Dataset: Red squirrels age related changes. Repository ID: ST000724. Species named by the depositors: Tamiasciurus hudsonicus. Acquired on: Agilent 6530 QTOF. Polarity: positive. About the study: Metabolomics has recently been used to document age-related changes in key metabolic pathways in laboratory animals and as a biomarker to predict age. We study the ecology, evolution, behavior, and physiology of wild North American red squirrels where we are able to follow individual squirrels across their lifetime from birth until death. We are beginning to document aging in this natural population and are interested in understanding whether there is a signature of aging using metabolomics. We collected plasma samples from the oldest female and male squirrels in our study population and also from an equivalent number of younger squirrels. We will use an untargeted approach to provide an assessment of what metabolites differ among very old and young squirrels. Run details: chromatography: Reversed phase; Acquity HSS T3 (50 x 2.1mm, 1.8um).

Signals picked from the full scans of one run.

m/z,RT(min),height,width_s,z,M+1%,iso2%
341.245,23.19,1.2e4,3,-,-,-
256.146,23.19,1.1e4,5,2,30,-
374.248,23.19,1.0e4,3,2,52,-
235.633,23.19,7.6e3,5,2,34,-
358.132,23.19,5.3e3,6,-,-,-
418.245,23.19,4.1e3,2,-,-,-
179.111,23.19,4.0e3,3,-,-,-
491.210,23.19,3.6e3,3,-,-,-
538.424,23.19,1.7e4,3,1,37,-
475.240,23.19,1.2e4,3,1,27,-
653.427,23.19,1.2e4,6,1,47,48
496.343,23.19,4.8e3,8,-,-,-
332.116,23.19,3.9e3,3,-,-,-
522.397,23.19,3.2e3,6,-,-,-
778.540,23.19,3.1e3,7,-,-,-
362.249,23.20,2.0e4,4,2,50,-
299.258,23.20,1.1e4,5,1,18,-
521.419,23.20,7.6e3,6,-,-,-
317.250,23.20,6.2e3,3,-,-,-
513.373,23.20,4.4e3,3,-,-,-
557.887,23.20,3.5e3,2,-,-,-
860.598,23.20,3.1e3,5,-,-,-
167.108,23.21,2.2e4,3,2,24,-
263.237,23.21,2.1e4,3,1,22,-
314.238,23.21,9.5e3,2,2,47,-
397.294,23.21,7.8e3,5,-,-,-
646.430,23.21,6.4e3,11,-,-,-
187.623,23.21,6.1e3,3,-,-,-
503.407,23.21,5.5e3,5,1,49,-
635.457,23.22,8.8e3,6,1,47,27
843.608,23.22,8.2e3,8,-,-,-
523.432,23.22,7.6e3,6,-,-,-
517.387,23.22,6.9e3,5,-,-,-
593.471,23.22,5.5e3,5,1,44,-
245.226,23.22,4.9e3,3,-,-,-
505.422,23.22,3.1e3,22,-,-,-
477.392,23.22,3.0e3,7,-,-,-
575.468,23.23,1.5e4,11,1,43,-
731.478,23.23,1.3e4,4,1,46,47
615.459,23.23,1.2e4,4,1,43,-
525.393,23.23,1.1e4,8,1,35,-
543.404,23.23,9.8e3,7,-,-,-
431.350,23.23,9.4e3,3,1,31,-
557.452,23.23,5.5e3,7,-,-,-
834.579,23.23,5.0e3,5,1,52,-
633.445,23.23,4.5e3,5,1,53,-
475.367,23.23,4.5e3,8,-,-,-
473.359,23.23,3.7e3,6,-,-,-
644.428,23.23,3.6e3,3,-,-,-
592.466,23.23,3.4e3,6,-,-,-
364.253,23.24,1.9e4,4,1,27,-
713.503,23.24,1.1e4,4,1,48,23
607.496,23.24,1.1e4,3,1,45,-
564.440,23.24,1.0e4,4,1,43,-
601.483,23.24,9.7e3,10,-,-,-
586.423,23.24,9.3e3,2,1,61,-
613.436,23.24,8.0e3,6,1,48,-
847.573,23.24,6.3e3,5,-,-,-
856.565,23.24,5.8e3,4,-,-,-
880.566,23.24,5.7e3,4,-,-,-
499.378,23.24,5.1e3,7,1,34,-
380.228,23.24,5.0e3,4,-,-,-
639.460,23.24,4.6e3,4,-,-,-
602.478,23.24,4.3e3,12,-,-,-
810.545,23.24,4.2e3,7,1,75,-
857.546,23.24,4.2e3,4,-,-,-
862.560,23.24,4.1e3,11,-,-,-
369.232,23.24,4.0e3,3,-,-,-
569.421,23.24,4.0e3,8,-,-,-
868.557,23.24,3.7e3,2,-,-,-
773.550,23.24,3.6e3,8,-,-,-
853.707,23.24,3.6e3,3,-,-,-
891.697,23.24,3.3e3,8,-,-,-
366.231,23.24,3.2e3,3,-,-,-
860.559,23.24,3.1e3,3,-,-,-
929.743,23.24,3.1e3,6,-,-,-
933.756,23.24,3.0e3,4,-,-,-
817.562,23.24,1.7e4,4,-,-,-
382.225,23.24,1.4e4,4,1,30,39
844.560,23.24,1.4e4,3,1,55,-
435.381,23.24,9.9e3,3,-,-,-
641.472,23.24,8.1e3,5,1,55,-
182.630,23.24,6.7e3,4,-,-,-
467.208,23.24,6.2e3,5,-,-,-
421.250,23.24,6.0e3,4,-,-,-
408.252,23.24,4.2e3,4,-,-,-
444.256,23.24,4.0e3,3,-,-,-
719.540,23.24,3.5e3,5,1,54,-
382.228,23.25,1.2e4,5,1,36,47
571.433,23.25,8.0e3,10,1,43,-
793.545,23.26,6.0e3,3,-,-,-
601.896,23.26,5.8e3,4,1,35,-
421.327,23.26,5.8e3,4,-,-,-
549.440,23.26,3.5e3,4,-,-,-
869.496,23.27,5.9e3,4,-,-,-
854.517,23.27,5.3e3,4,1,54,-
870.515,23.27,4.4e3,2,-,-,-
378.781,23.27,4.2e3,3,-,-,-
405.745,23.27,3.0e3,4,-,-,-
367.262,23.28,1.6e4,3,-,-,-
